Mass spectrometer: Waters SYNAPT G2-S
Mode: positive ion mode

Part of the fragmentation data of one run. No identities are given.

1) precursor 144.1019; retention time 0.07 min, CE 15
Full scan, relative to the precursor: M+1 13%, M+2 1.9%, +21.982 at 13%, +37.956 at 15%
strong (>30%): 114.377 128.070 138.283 144.099

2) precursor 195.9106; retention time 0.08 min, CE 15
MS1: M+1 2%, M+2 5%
strong (>30%): 112.954 113.714 129.690

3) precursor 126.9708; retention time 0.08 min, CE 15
strong (>30%): 103.053

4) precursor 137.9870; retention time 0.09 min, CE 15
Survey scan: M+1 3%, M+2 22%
strong (>30%): 111.156

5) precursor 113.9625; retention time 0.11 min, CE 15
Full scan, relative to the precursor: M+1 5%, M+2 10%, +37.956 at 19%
strong (>30%): 108.456

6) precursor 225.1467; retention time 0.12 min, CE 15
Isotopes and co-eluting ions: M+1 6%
strong (>30%): 137.139 152.901 153.050 153.089 166.893 166.960 190.932 207.980 210.124 225.147
medium (5-30%): 100.953 139.038 151.158 167.914 168.079

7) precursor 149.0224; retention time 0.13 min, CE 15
strong (>30%): 108.976 130.064 141.139

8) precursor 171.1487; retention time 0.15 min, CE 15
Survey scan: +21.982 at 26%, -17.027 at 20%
strong (>30%): 101.939 130.970 140.958 148.094 156.065

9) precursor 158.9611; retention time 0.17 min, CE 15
strong (>30%): 105.121 115.853 116.063 118.028 118.110 122.097 131.058

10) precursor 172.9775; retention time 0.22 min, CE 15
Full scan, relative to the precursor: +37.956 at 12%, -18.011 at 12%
strong (>30%): 107.011 114.082 117.025 117.069 119.088 125.924 129.072 131.950 134.174

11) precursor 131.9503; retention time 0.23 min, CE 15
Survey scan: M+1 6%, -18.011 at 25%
strong (>30%): 106.249 128.367
medium (5-30%): 100.855 105.033

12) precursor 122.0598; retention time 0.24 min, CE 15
strong (>30%): 121.091

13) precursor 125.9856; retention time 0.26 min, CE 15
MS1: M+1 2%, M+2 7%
strong (>30%): 108.923 116.711

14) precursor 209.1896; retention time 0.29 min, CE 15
strong (>30%): 107.005 114.851 122.971 131.061 132.908 139.076 145.839 148.047 148.904 148.990 149.092 183.079 194.893 196.907 198.101
medium (5-30%): 168.077

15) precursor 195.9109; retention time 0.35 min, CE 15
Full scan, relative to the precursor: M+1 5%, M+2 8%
strong (>30%): 140.045 140.056 191.667

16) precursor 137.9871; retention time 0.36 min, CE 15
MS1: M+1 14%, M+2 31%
strong (>30%): 124.899

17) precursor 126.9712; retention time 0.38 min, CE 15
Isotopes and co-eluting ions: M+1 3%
strong (>30%): 108.713 110.699 113.096 113.590 118.550

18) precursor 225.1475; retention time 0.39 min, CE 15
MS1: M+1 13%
strong (>30%): 116.933 119.069 140.071 142.085 149.095 151.105 153.051 167.126 167.917 177.091 185.994 195.106 195.194
medium (5-30%): 107.087 124.086

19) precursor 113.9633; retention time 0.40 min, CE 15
strong (>30%): 114.088

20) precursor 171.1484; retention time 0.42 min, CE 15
strong (>30%): 103.877 104.035
medium (5-30%): 144.065

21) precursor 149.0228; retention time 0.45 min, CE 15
strong (>30%): 116.930 119.956 122.175 133.053

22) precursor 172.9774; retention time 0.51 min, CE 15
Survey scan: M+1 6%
strong (>30%): 111.996 114.780 144.520 158.006

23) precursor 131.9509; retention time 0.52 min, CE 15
strong (>30%): 104.051 128.916

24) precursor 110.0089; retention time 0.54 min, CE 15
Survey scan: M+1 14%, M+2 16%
strong (>30%): 103.560 104.846

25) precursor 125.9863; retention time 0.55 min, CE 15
strong (>30%): 102.047 107.068 109.101 121.075

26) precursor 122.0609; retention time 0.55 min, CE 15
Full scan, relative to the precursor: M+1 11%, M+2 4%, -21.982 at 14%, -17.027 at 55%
strong (>30%): 109.213

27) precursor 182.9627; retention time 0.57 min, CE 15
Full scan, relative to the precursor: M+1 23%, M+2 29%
strong (>30%): 126.974 144.982 158.943 160.825 165.089
medium (5-30%): 112.925 115.052 115.153 121.160 160.059

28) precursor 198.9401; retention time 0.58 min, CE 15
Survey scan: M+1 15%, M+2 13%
strong (>30%): 100.978 113.006 116.991 137.995 140.917 158.031 172.109

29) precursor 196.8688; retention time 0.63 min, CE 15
strong (>30%): 102.950 104.101 113.906 113.926 120.956 133.047 139.184 140.177 151.159 154.061 156.146 160.964 169.860 184.057 190.020 191.202 193.978 194.918

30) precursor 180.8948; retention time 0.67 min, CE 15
strong (>30%): 108.890 119.927 145.121 152.117 154.123 177.848

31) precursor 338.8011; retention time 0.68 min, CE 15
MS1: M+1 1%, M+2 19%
strong (>30%): 114.065 114.069 137.071 143.027 160.040 180.020 180.905 190.004 192.094 196.877 205.071 271.013 281.044
medium (5-30%): 182.077 196.883 207.020 263.144

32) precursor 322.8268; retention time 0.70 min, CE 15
strong (>30%): 149.073 169.039 175.109 182.058 185.076 197.058 212.851 213.046 227.107 303.941

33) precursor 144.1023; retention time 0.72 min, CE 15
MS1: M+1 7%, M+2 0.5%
strong (>30%): 144.102
weak (<5%): 102.055

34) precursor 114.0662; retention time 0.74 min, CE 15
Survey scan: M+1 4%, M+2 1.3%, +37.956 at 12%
strong (>30%): 114.065

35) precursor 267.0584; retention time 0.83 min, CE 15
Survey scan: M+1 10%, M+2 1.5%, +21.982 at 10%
strong (>30%): 111.031 118.065 122.023 126.022 136.039 136.061 156.078 190.084 223.117
medium (5-30%): 110.073 137.047 139.049 144.101 180.009 180.014 202.084 206.009 248.096

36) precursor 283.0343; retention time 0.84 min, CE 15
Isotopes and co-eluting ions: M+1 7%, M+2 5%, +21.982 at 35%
strong (>30%): 150.079
medium (5-30%): 110.072 112.052 113.037 125.022 133.990 151.061 151.073 169.132 204.090 244.228
weak (<5%): 123.066 138.987 144.106 151.081 154.030 221.974 250.151

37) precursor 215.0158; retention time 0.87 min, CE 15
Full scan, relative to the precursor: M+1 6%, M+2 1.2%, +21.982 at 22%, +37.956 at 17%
strong (>30%): 114.090 118.923 126.971 128.003 136.930 137.112 140.944 154.001 157.066 159.083 174.039 182.967 187.047 201.023

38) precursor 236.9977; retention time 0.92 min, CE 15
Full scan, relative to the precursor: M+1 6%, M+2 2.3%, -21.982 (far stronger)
strong (>30%): 110.034 121.073 124.078 134.096 136.055 136.933 137.994 154.061 155.996 163.850 172.107 186.113 190.046 193.052 194.079 212.093 213.270 230.890

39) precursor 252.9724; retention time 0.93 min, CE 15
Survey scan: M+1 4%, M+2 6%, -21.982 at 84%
strong (>30%): 130.058 136.062 142.137 144.012 152.058 154.089 250.037
medium (5-30%): 128.068 225.215

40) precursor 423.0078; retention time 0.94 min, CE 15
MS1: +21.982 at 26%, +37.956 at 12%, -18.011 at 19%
strong (>30%): 124.007 124.991 191.006
medium (5-30%): 123.055 125.079 150.051 150.968 151.061 170.996 178.002 230.011 231.079 252.029 279.168 317.988 332.788 380.178 411.139

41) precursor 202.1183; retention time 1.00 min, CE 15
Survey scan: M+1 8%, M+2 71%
strong (>30%): 103.030 113.016 119.086 121.065 131.065 134.082 134.931 140.988 144.102 153.067 158.130 170.011 196.895
medium (5-30%): 116.960

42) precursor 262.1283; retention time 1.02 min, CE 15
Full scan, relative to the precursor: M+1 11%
strong (>30%): 117.070 121.994 132.077 134.993 136.077 137.083 144.102 153.002 157.027 161.984 168.055 170.082 193.041 201.954 203.055 219.077 226.212 262.130

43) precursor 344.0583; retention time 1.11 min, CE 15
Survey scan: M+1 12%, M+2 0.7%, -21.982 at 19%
strong (>30%): 114.841 127.003 130.055 196.069 209.856 215.013 215.022 215.908 219.016 235.940 243.051 266.123 270.780 308.208 309.053 311.081 329.763 344.059

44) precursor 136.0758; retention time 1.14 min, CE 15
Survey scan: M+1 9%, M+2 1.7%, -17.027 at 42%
strong (>30%): 110.784 127.971

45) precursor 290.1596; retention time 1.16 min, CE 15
strong (>30%): 113.037 116.070 129.053 134.892 140.073 140.962 144.101 150.999 151.006 157.965 183.082 185.995 200.006 213.906 227.137 249.962 260.164 290.159

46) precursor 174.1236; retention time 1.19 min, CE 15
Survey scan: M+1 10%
strong (>30%): 125.136 149.023 174.123 174.127
medium (5-30%): 122.986 136.934 145.066 156.042 158.096 159.047 159.067 162.110

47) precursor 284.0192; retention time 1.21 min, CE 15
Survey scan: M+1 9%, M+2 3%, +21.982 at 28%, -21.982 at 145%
strong (>30%): 110.060 114.067 131.114 135.029 136.113 138.001 139.956 152.057 156.058 164.989 168.082 169.098 173.096 202.886 214.093 249.181 279.944 284.023

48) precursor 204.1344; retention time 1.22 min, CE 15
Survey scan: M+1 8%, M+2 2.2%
strong (>30%): 120.080 126.056 131.059 135.044 162.095 166.985

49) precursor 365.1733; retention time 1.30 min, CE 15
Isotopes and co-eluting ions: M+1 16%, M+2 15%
strong (>30%): 122.061 150.055 293.162
medium (5-30%): 115.054 132.039 134.978 152.055 191.081 202.890 215.973 226.156 236.878 245.951 305.161 308.811 324.151 325.037 365.171

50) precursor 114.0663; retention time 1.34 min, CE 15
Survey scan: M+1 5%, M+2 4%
strong (>30%): 111.317 114.065

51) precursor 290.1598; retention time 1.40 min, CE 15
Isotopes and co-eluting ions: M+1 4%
strong (>30%): 108.029 112.018 121.065 132.904 166.032 168.062 176.072 187.874 200.057 206.989 209.002 211.098 213.130 214.178 215.084 224.267 243.093 254.104

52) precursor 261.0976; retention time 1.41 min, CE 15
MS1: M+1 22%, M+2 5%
strong (>30%): 114.066
medium (5-30%): 112.973 113.941 115.968 123.048 131.963 136.024 138.125 158.989 162.970 189.054 193.047
weak (<5%): 115.071 116.016 128.017 181.130 183.056 221.117

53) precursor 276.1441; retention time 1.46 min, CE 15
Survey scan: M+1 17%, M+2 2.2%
strong (>30%): 115.043 144.102 166.088 196.088 203.201 276.142 276.148
medium (5-30%): 121.105 122.999 171.037 199.060 199.065 201.046 201.962 221.275 225.164 259.145 272.243

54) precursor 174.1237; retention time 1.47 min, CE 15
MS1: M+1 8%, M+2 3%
strong (>30%): 100.955 120.082 121.031 121.069 130.099 133.075 136.927

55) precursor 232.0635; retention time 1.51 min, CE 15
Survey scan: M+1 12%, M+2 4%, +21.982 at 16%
strong (>30%): 121.065
medium (5-30%): 103.055 122.068 229.274
weak (<5%): 130.047 132.073 137.063 143.061 152.859 176.782 181.220 184.036 187.042 223.035

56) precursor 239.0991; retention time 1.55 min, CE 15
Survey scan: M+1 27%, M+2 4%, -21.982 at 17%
strong (>30%): 109.051 110.072 133.076 144.042 145.076 154.908 158.028 161.129 177.105 189.162 202.989 224.067
medium (5-30%): 162.055 172.912 176.103 188.053 196.953

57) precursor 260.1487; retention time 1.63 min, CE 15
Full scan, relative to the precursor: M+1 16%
strong (>30%): 103.054 114.067 117.069 120.082 120.996 129.905 137.059 139.010 140.070 143.016 144.101 151.062 161.010 167.064 170.102 186.057 187.088 202.084

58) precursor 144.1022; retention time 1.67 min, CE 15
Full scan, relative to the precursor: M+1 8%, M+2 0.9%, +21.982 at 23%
strong (>30%): 144.100
medium (5-30%): 107.061 117.057

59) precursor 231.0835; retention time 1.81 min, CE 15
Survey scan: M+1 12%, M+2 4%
strong (>30%): 103.054 106.066 107.013 107.074 112.020 114.974 124.073 126.092 128.073 135.118 167.035 176.055 186.079 187.084 189.103 226.100 226.107 231.086

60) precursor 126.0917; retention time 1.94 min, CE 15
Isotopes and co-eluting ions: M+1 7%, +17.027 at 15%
strong (>30%): 126.093 126.109
